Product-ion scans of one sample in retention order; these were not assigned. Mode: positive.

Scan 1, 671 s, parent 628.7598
```
233.1766 : 23
389.2593 : 37
438.2890 : 29
505.3313 : 29
563.3763 : 29
585.5408 : 28
621.4092 : 24
628.7582 : 1000
```

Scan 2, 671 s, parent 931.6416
```
99.0814 : 37
186.1239 : 28
305.9801 : 66
447.2907 : 25
737.5134 : 24
931.6439 : 1000
```

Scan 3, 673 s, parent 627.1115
```
389.2499 : 98
447.2939 : 133
496.3302 : 84
505.3403 : 117
542.0116 : 75
621.4095 : 70
624.0356 : 1000
624.3743 : 125
625.0337 : 104
625.3991 : 101
```

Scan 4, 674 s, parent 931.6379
```
157.1043 : 26
475.2782 : 23
563.3824 : 33
591.3751 : 27
621.4207 : 29
707.4691 : 22
737.5080 : 27
765.5118 : 21
795.5288 : 35
931.6389 : 1000
```

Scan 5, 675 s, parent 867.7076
```
184.0744 : 317
293.2087 : 99
294.2118 : 35
575.5134 : 36
585.4465 : 44
586.4573 : 33
613.4841 : 51
697.4694 : 51
810.6009 : 48
867.7063 : 1000
```

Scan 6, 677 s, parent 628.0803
```
467.8155 : 67
533.3348 : 89
625.0308 : 107
625.3231 : 76
625.3851 : 134
628.0746 : 1000
```

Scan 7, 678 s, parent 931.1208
```
200.1224 : 24
203.1251 : 21
417.2473 : 26
475.2867 : 26
533.3325 : 27
591.3729 : 30
765.4955 : 32
928.6294 : 23
929.1406 : 29
931.1196 : 1000
```

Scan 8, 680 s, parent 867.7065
```
184.0740 : 262
293.2051 : 125
575.5086 : 82
576.5105 : 52
585.4526 : 55
613.4853 : 53
615.4955 : 38
697.4766 : 49
810.5988 : 64
867.7076 : 1000
```

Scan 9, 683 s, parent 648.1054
```
351.2213 : 58
380.2459 : 37
648.1066 : 1000
```

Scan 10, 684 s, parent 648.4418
```
186.1262 : 33
371.2404 : 27
389.2512 : 23
409.2716 : 21
438.2884 : 25
447.2964 : 30
467.3132 : 34
522.5975 : 31
621.4180 : 30
648.4407 : 1000
```

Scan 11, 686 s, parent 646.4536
```
380.2513 : 528
380.7517 : 622
409.2645 : 482
429.2877 : 394
438.2913 : 762
447.2887 : 404
621.4263 : 927
632.4233 : 1000
```

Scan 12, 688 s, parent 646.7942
```
380.2495 : 527
389.2516 : 514
417.2468 : 750
438.2956 : 872
447.2947 : 608
467.3157 : 1000
496.3233 : 588
632.1006 : 872
632.4194 : 771
632.7678 : 986
```

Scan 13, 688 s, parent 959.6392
```
117.0933 : 26
184.0758 : 37
200.1228 : 40
475.2857 : 55
533.3292 : 32
765.5097 : 28
823.5368 : 23
957.1643 : 38
957.6792 : 32
959.6395 : 1000
```

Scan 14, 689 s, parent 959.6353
```
87.0443 : 39
117.0923 : 31
184.0751 : 34
649.4350 : 35
707.4557 : 32
765.5002 : 34
823.5329 : 32
957.1610 : 38
957.6700 : 35
959.6397 : 1000
```

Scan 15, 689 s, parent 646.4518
```
186.1255 : 764
313.2029 : 686
371.2451 : 612
496.3304 : 528
505.3431 : 579
563.3741 : 596
621.4211 : 562
632.4254 : 1000
632.7600 : 933
633.0889 : 579
```

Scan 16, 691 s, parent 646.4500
```
342.2213 : 397
359.2068 : 426
438.2903 : 1000
438.7930 : 383
447.2938 : 440
475.2957 : 479
621.4197 : 560
632.0909 : 670
632.4201 : 569
632.7527 : 521
```

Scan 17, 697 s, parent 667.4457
```
651.4348 : 41
651.7512 : 37
667.4473 : 1000
```

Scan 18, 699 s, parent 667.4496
```
447.2975 : 28
452.2906 : 18
467.8142 : 22
475.2813 : 30
510.3313 : 31
510.5777 : 16
649.4125 : 18
651.4302 : 31
652.1066 : 22
667.4515 : 1000
```

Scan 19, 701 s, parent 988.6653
```
200.1207 : 31
203.1285 : 36
475.2944 : 33
765.4908 : 47
902.6014 : 31
986.6904 : 34
988.6607 : 1000
```

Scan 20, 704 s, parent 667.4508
```
380.2461 : 13
409.2645 : 18
423.2629 : 11
438.2890 : 13
447.2917 : 26
467.3140 : 17
481.3091 : 11
651.4334 : 22
651.7747 : 32
667.4510 : 1000
```

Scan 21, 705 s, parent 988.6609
```
823.5538 : 41
986.1762 : 43
988.6615 : 1000
```

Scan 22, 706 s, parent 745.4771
```
124.9364 : 44
142.9488 : 75
463.2191 : 293
464.2202 : 48
743.4553 : 49
745.4745 : 1000
```

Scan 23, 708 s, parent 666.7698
```
117.0915 : 74
380.2439 : 71
389.2465 : 95
439.2030 : 91
495.2648 : 80
496.2678 : 76
505.3338 : 74
551.3162 : 94
608.3968 : 71
666.7678 : 1000
```

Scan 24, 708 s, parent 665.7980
```
439.2055 : 309
440.2073 : 255
495.2673 : 1000
496.2690 : 272
551.3328 : 630
552.3246 : 307
607.3882 : 560
608.3952 : 336
646.9214 : 248
663.4596 : 331
```

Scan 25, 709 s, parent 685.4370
```
685.2552 : 5
685.4360 : 1000
```

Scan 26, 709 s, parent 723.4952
```
120.9677 : 45
603.5340 : 112
604.5397 : 38
625.5173 : 103
626.5206 : 41
685.4379 : 1000
686.4408 : 352
687.4387 : 42
720.4623 : 24
723.4946 : 97
```

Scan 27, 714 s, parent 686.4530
```
394.2514 : 21
417.2542 : 24
423.2638 : 21
533.3270 : 46
591.3630 : 18
670.7812 : 87
671.1160 : 42
671.4557 : 24
683.4208 : 20
686.4545 : 1000
```

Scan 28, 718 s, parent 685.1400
```
380.2403 : 487
423.2682 : 482
447.2984 : 466
475.2875 : 581
481.3101 : 539
559.5203 : 513
670.7761 : 1000
671.1088 : 911
671.4501 : 838
683.4329 : 634
```

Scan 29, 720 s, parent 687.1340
```
215.1480 : 23
389.2466 : 23
438.2823 : 15
467.8122 : 32
505.3280 : 16
671.4595 : 19
679.4682 : 25
684.4480 : 18
685.4363 : 119
687.1343 : 1000
```

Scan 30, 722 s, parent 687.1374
```
331.2067 : 18
389.2527 : 14
409.2717 : 36
438.2937 : 29
670.4481 : 15
670.7858 : 15
671.0994 : 22
671.4383 : 14
685.4370 : 103
687.1360 : 1000
```

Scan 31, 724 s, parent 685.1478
```
380.2484 : 937
409.2699 : 1000
438.2878 : 657
447.2940 : 594
468.3172 : 580
496.3291 : 993
621.4372 : 671
683.4373 : 657
```

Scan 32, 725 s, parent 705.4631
```
423.2723 : 76
604.5372 : 61
687.4688 : 79
690.1306 : 75
690.4597 : 132
690.8089 : 51
705.4668 : 1000
```

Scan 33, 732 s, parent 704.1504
```
423.2595 : 460
452.2899 : 403
475.2899 : 360
481.3149 : 640
603.5439 : 531
690.1353 : 825
690.4814 : 1000
```

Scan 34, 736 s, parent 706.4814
```
438.2953 : 34
447.2888 : 34
467.3104 : 29
496.3372 : 45
690.1362 : 35
690.4719 : 76
706.4834 : 1000
```

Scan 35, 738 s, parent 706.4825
```
409.2723 : 27
447.2968 : 31
467.3080 : 30
525.3566 : 24
690.4506 : 28
690.7949 : 27
706.4833 : 1000
```

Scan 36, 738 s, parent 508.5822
```
505.5185 : 152
508.5818 : 1000
```

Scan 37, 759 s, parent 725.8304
```
120.9665 : 95
459.2500 : 54
603.5253 : 231
604.5397 : 115
625.5190 : 271
626.5227 : 175
723.4907 : 151
725.8305 : 1000
```

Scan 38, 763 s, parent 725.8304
```
120.9666 : 49
380.2321 : 51
603.5336 : 219
604.5375 : 65
625.5227 : 129
626.5181 : 78
723.4965 : 119
725.8298 : 1000
```

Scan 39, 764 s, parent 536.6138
```
282.2812 : 179
284.3298 : 52
536.6129 : 1000
```

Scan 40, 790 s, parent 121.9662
```
64.9273 : 392
83.0606 : 1000
105.0444 : 350
```

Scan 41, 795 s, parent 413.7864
```
125.0002 : 148
163.0151 : 259
184.0744 : 149
321.2090 : 165
339.2210 : 1000
340.2270 : 168
341.2347 : 238
357.2296 : 364
359.2484 : 224
360.2519 : 82
```

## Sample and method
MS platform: maXis
Method: C18 RP-UHPLC, positive, maXis Impact
Run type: blank
Title: GFOP - Food - Plate7 cheese
